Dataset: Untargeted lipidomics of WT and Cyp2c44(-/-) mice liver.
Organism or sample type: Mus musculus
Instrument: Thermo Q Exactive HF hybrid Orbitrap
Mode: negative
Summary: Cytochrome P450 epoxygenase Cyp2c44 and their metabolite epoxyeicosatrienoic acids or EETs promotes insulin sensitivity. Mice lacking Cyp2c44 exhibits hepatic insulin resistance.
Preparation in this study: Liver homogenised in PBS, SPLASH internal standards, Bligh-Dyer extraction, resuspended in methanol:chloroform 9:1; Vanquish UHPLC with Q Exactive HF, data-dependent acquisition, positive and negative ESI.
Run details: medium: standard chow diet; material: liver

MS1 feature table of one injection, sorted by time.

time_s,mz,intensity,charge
415,850.547,7.2e5,1
415,385.297,5.9e5,-
415,569.479,5.2e5,-
415,611.489,4.7e5,-
415,563.468,4.5e5,-
415,393.242,3.8e5,-
415,639.520,3.4e5,-
415,834.499,1.9e5,-
415,655.514,1.9e5,-
415,654.539,1.8e5,-
415,711.578,1.7e5,-
415,257.067,1.7e5,-
415,274.102,1.7e5,-
415,399.349,1.6e5,-
415,705.532,1.5e5,-
415,780.483,1.3e5,-
416,774.494,1.1e6,-
416,223.134,1.4e5,-
419,507.442,1.4e6,1
419,575.374,1.4e6,-
419,735.376,1.3e6,-
419,505.427,1.1e6,-
419,297.244,8.2e5,-
419,395.281,6.5e5,-
419,511.403,5.4e5,-
419,922.533,2.6e5,-
419,201.114,1.9e5,-
419,227.129,1.8e5,-
419,768.483,1.5e5,-
420,882.552,1.4e6,1
420,403.271,1.1e6,-
420,664.456,1.0e6,1
420,890.545,7.9e5,-
420,886.509,6.0e5,1
420,635.453,5.5e5,-
420,653.500,4.8e5,-
420,439.307,4.7e5,-
420,483.443,4.2e5,-
420,722.503,4.0e5,-
420,679.552,3.8e5,-
